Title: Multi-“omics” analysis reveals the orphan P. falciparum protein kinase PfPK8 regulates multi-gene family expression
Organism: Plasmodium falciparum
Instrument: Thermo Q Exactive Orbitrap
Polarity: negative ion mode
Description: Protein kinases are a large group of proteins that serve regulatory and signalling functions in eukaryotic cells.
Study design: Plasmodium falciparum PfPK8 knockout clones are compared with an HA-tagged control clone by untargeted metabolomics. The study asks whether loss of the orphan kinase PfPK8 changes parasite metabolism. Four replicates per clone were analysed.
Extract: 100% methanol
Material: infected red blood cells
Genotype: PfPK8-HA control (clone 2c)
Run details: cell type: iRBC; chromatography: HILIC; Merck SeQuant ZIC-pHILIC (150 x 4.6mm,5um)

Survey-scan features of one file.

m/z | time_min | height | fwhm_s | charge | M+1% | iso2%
90.971 | 25.55 | 1.5e5 | 24 | - | - | -
112.972 | 25.62 | 5.8e4 | 9 | - | - | -
112.975 | 25.66 | 8.7e4 | 10 | - | - | -
112.995 | 25.68 | 2.2e5 | 13 | - | - | -
112.978 | 25.75 | 2.1e5 | 10 | - | - | -
89.024 | 25.77 | 2.5e5 | 11 | - | - | -
156.944 | 25.77 | 1.6e5 | 117 | - | - | -
180.958 | 25.77 | 1.5e5 | 22 | - | - | -
140.966 | 25.77 | 1.4e5 | 122 | - | - | -
204.913 | 25.79 | 6.0e4 | 22 | - | - | -
222.915 | 25.81 | 1.2e5 | 21 | - | - | -
158.934 | 25.81 | 5.5e4 | 21 | - | - | -
246.930 | 25.83 | 1.5e5 | 11 | 1 | 17 | 26
262.907 | 25.83 | 6.0e4 | 12 | - | - | -
244.906 | 25.83 | 5.1e4 | 11 | - | - | -
158.944 | 25.83 | 5.0e4 | 23 | - | - | -
328.879 | 25.84 | 8.7e4 | 10 | - | - | -
352.895 | 25.84 | 8.6e4 | 6 | - | - | -
394.850 | 25.84 | 7.0e4 | 7 | - | - | -
224.916 | 25.84 | 5.9e4 | 11 | - | - | -
312.900 | 25.84 | 5.3e4 | 7 | 1 | 33 | -
286.922 | 25.84 | 5.2e4 | 9 | - | - | -
224.906 | 25.84 | 5.0e4 | 10 | - | - | -
250.921 | 25.86 | 1.5e5 | 5 | 2 | 20 | -
94.980 | 25.86 | 1.2e5 | 21 | - | - | -
239.930 | 25.86 | 9.0e4 | 8 | - | - | -
436.840 | 25.86 | 6.9e4 | 8 | - | - | -
292.910 | 25.86 | 6.4e4 | 9 | - | - | -
418.866 | 25.86 | 5.6e4 | 6 | 1 | 41 | -
303.903 | 25.88 | 1.4e5 | 8 | - | - | -
336.888 | 25.88 | 1.3e5 | 8 | 2 | 24 | -
291.895 | 25.88 | 9.9e4 | 6 | - | - | -
311.891 | 25.88 | 8.3e4 | 8 | - | - | -
442.853 | 25.88 | 7.1e4 | 9 | - | - | -
515.830 | 25.88 | 6.6e4 | 9 | - | - | -
417.855 | 25.88 | 6.4e4 | 8 | - | - | -
98.967 | 25.88 | 4.7e4 | 40 | - | - | -
356.885 | 25.90 | 1.3e5 | 7 | 2 | 26 | -
409.867 | 25.90 | 1.1e5 | 7 | 2 | 27 | -
462.848 | 25.90 | 8.9e4 | 7 | - | - | -
364.873 | 25.90 | 7.8e4 | 8 | - | - | -
397.859 | 25.90 | 7.0e4 | 8 | - | - | -
283.907 | 25.90 | 6.9e4 | 8 | - | - | -
344.877 | 25.91 | 9.5e4 | 8 | - | - | -
548.819 | 25.91 | 7.2e4 | 11 | - | - | -
450.842 | 25.91 | 5.7e4 | 9 | - | - | -
88.040 | 25.93 | 5.7e4 | 21 | - | - | -
919.696 | 25.95 | 5.4e4 | 6 | - | - | -
746.753 | 25.95 | 5.3e4 | 8 | - | - | -
115.040 | 25.97 | 1.0e5 | 335 | - | - | -
101.024 | 25.97 | 7.6e4 | 290 | - | - | -
772.245 | 25.97 | 7.6e4 | 5 | - | - | -
122.957 | 25.97 | 6.6e4 | 5 | - | - | -
878.710 | 25.97 | 5.4e4 | 5 | - | - | -
91.022 | 25.98 | 7.9e4 | 208 | - | - | -
886.719 | 25.98 | 6.3e4 | 7 | - | - | -
972.679 | 25.98 | 6.2e4 | 9 | - | - | -
767.747 | 25.98 | 5.8e4 | 8 | - | - | -
1116.638 | 25.98 | 5.2e4 | 6 | - | - | -
633.797 | 25.98 | 4.9e4 | 5 | - | - | -
112.977 | 26.00 | 2.1e5 | 23 | - | - | -
666.280 | 26.00 | 8.9e4 | 7 | - | - | -
112.999 | 26.00 | 7.4e4 | 11 | - | - | -
845.224 | 26.00 | 6.3e4 | 5 | - | - | -
1003.668 | 26.02 | 1.1e5 | 11 | - | - | -
873.379 | 26.02 | 1.1e5 | 14 | - | - | -
648.118 | 26.02 | 1.0e5 | 3 | - | - | -
222.915 | 26.03 | 9.4e4 | 8 | - | - | -
792.243 | 26.03 | 8.8e4 | 5 | - | - | -
111.020 | 26.08 | 3.3e5 | 207 | - | - | -
100.974 | 26.10 | 1.9e5 | 7 | - | - | -
206.929 | 26.10 | 1.7e5 | 11 | - | - | -
184.950 | 26.10 | 1.7e5 | 10 | - | - | -
485.854 | 26.13 | 2.2e5 | 5 | - | - | -
860.047 | 26.13 | 1.9e5 | 5 | - | - | -
206.958 | 26.13 | 1.3e5 | 8 | - | - | -
196.968 | 26.13 | 8.7e4 | 6 | - | - | -
206.975 | 26.13 | 8.4e4 | 9 | - | - | -
101.989 | 26.15 | 3.9e5 | 22 | - | - | -
168.962 | 26.15 | 2.7e5 | 14 | - | - | -
208.954 | 26.15 | 2.4e5 | 12 | - | - | -
833.743 | 26.15 | 1.7e5 | 13 | - | - | -
696.775 | 26.16 | 4.6e5 | 10 | - | - | -
250.940 | 26.16 | 4.3e5 | 11 | - | - | -
124.972 | 26.16 | 4.1e5 | 14 | - | - | -
167.961 | 26.16 | 4.0e5 | 22 | - | - | -
537.832 | 26.16 | 3.5e5 | 10 | - | - | -
508.838 | 26.16 | 3.1e5 | 13 | - | - | -
186.972 | 26.16 | 2.6e5 | 9 | - | - | -
495.841 | 26.16 | 2.5e5 | 9 | - | - | -
813.734 | 26.16 | 2.5e5 | 17 | - | - | -
707.771 | 26.16 | 2.3e5 | 11 | - | - | -
269.928 | 26.16 | 9.3e4 | 12 | - | - | -
652.790 | 26.18 | 4.6e5 | 10 | - | - | -
601.805 | 26.18 | 4.1e5 | 9 | - | - | -
207.953 | 26.18 | 3.9e5 | 18 | - | - | -
580.314 | 26.18 | 3.4e5 | 9 | 2 | 74 | -
166.942 | 26.18 | 2.7e5 | 11 | - | - | -
548.827 | 26.18 | 2.2e5 | 10 | - | - | -
979.342 | 26.18 | 1.1e5 | 9 | - | - | -
727.781 | 26.18 | 1.1e5 | 4 | - | - | -
103.412 | 26.18 | 8.5e4 | 9 | - | - | -
296.906 | 26.20 | 4.5e5 | 14 | - | - | -
694.807 | 26.20 | 4.3e5 | 5 | - | - | -
303.908 | 26.20 | 4.2e5 | 9 | - | - | -
473.859 | 26.20 | 4.0e5 | 9 | - | - | -
294.868 | 26.20 | 3.9e5 | 11 | - | - | -
400.812 | 26.20 | 3.7e5 | 8 | - | - | -
89.024 | 26.20 | 3.4e5 | 92 | - | - | -
515.850 | 26.20 | 3.2e5 | 8 | - | - | -
334.853 | 26.20 | 3.1e5 | 9 | - | - | -
895.366 | 26.20 | 2.2e5 | 7 | - | - | -
886.724 | 26.20 | 2.1e5 | 8 | - | - | -
877.706 | 26.21 | 4.5e5 | 14 | - | - | -
1098.654 | 26.21 | 4.4e5 | 12 | - | - | -
950.690 | 26.21 | 3.5e5 | 9 | - | - | -
983.671 | 26.21 | 3.5e5 | 8 | - | - | -
102.990 | 26.21 | 3.4e5 | 14 | - | - | -
621.814 | 26.21 | 3.4e5 | 10 | - | - | -
613.299 | 26.21 | 3.2e5 | 13 | - | - | -
838.057 | 26.21 | 3.1e5 | 15 | - | - | -
91.638 | 26.21 | 3.0e5 | 11 | - | - | -
970.685 | 26.21 | 3.0e5 | 12 | - | - | -
686.278 | 26.21 | 2.7e5 | 11 | - | - | -
420.865 | 26.21 | 2.6e5 | 8 | - | - | -
866.716 | 26.21 | 2.4e5 | 17 | - | - | -
202.952 | 26.21 | 2.3e5 | 7 | - | - | -
864.722 | 26.21 | 2.0e5 | 10 | - | - | -
124.983 | 26.21 | 1.0e5 | 19 | - | - | -
335.398 | 26.21 | 7.3e4 | 8 | - | - | -
760.751 | 26.23 | 4.3e5 | 8 | - | - | -
719.263 | 26.23 | 3.8e5 | 10 | 2 | 68 | -
789.403 | 26.23 | 3.4e5 | 8 | - | - | -
643.798 | 26.23 | 3.4e5 | 9 | - | - | -
780.758 | 26.23 | 3.4e5 | 8 | - | - | -
674.796 | 26.23 | 3.2e5 | 11 | - | - | -
749.761 | 26.23 | 2.8e5 | 12 | - | - | -
144.962 | 26.23 | 2.5e5 | 5 | - | - | -
666.281 | 26.23 | 2.4e5 | 5 | 2 | 84 | -
633.298 | 26.23 | 2.3e5 | 9 | - | - | -
822.753 | 26.23 | 2.1e5 | 12 | - | - | -
315.401 | 26.23 | 9.6e4 | 13 | - | - | -
100.218 | 26.23 | 6.7e4 | 12 | - | - | -
128.981 | 26.24 | 3.6e5 | 17 | - | - | -
144.988 | 26.24 | 3.3e5 | 4 | - | - | -
610.824 | 26.24 | 3.0e5 | 4 | - | - | -
258.942 | 26.24 | 2.8e5 | 7 | - | - | -
347.931 | 26.24 | 2.8e5 | 4 | - | - | -
112.994 | 26.24 | 2.6e5 | 9 | - | - | -
162.975 | 26.24 | 2.6e5 | 18 | - | - | -
261.918 | 26.24 | 2.5e5 | 10 | - | - | -
772.245 | 26.24 | 2.2e5 | 8 | - | - | -
145.984 | 26.24 | 1.3e5 | 18 | - | - | -
379.890 | 26.24 | 6.9e4 | 8 | - | - | -
897.706 | 26.26 | 3.9e5 | 15 | - | - | -
767.414 | 26.26 | 3.9e5 | 16 | - | - | -
931.693 | 26.26 | 3.3e5 | 13 | 1 | 64 | -
468.855 | 26.26 | 3.1e5 | 13 | - | - | -
560.316 | 26.26 | 2.6e5 | 9 | 2 | 73 | -
356.885 | 26.26 | 1.3e5 | 8 | - | - | -
792.246 | 26.26 | 1.2e5 | 16 | - | - | -
683.440 | 26.28 | 4.1e5 | 14 | - | - | -
754.083 | 26.28 | 3.5e5 | 16 | - | - | -
732.094 | 26.28 | 2.5e5 | 22 | - | - | -
164.964 | 26.28 | 2.0e5 | 8 | - | - | -
454.352 | 26.28 | 1.7e5 | 9 | - | - | -
182.988 | 26.28 | 6.8e4 | 7 | - | - | -
185.971 | 26.30 | 3.5e5 | 11 | - | - | -
146.980 | 26.30 | 2.6e5 | 7 | - | - | -
115.001 | 26.30 | 1.8e5 | 14 | - | - | -
141.982 | 26.30 | 1.0e5 | 5 | - | - | -
873.379 | 26.30 | 9.1e4 | 11 | - | - | -
166.946 | 26.31 | 1.1e5 | 9 | - | - | -
367.906 | 26.31 | 6.4e4 | 4 | - | - | -
184.950 | 26.33 | 8.9e4 | 6 | - | - | -
100.997 | 26.34 | 1.7e5 | 7 | - | - | -
732.429 | 26.34 | 1.2e5 | 6 | - | - | -
895.366 | 26.34 | 1.0e5 | 3 | - | - | -
979.343 | 26.34 | 7.2e4 | 8 | - | - | -
746.753 | 26.36 | 1.2e5 | 9 | - | - | -
886.720 | 26.36 | 1.1e5 | 5 | - | - | -
101.061 | 26.36 | 9.9e4 | 52 | - | - | -
749.762 | 26.36 | 9.6e4 | 5 | - | - | -
772.745 | 26.36 | 7.6e4 | 5 | - | - | -
100.994 | 26.38 | 1.2e5 | 12 | - | - | -
648.118 | 26.38 | 6.9e4 | 5 | - | - | -
944.020 | 26.39 | 6.1e4 | 7 | - | - | -
845.223 | 26.39 | 5.8e4 | 7 | 2 | 60 | -
1049.982 | 26.39 | 5.2e4 | 6 | - | - | -
852.716 | 26.39 | 4.9e4 | 11 | - | - | -
855.726 | 26.41 | 9.5e4 | 9 | - | - | -
860.047 | 26.41 | 8.5e4 | 8 | - | - | -
966.012 | 26.41 | 5.8e4 | 5 | - | - | -
898.208 | 26.41 | 5.1e4 | 6 | - | - | -
112.979 | 26.43 | 1.6e5 | 6 | - | - | -
724.766 | 26.43 | 4.8e4 | 7 | - | - | -
371.219 | 26.44 | 4.8e4 | 31 | - | - | -
112.999 | 26.46 | 5.4e4 | 12 | - | - | -
94.980 | 26.48 | 8.6e4 | 28 | - | - | -
515.829 | 26.48 | 5.6e4 | 8 | - | - | -
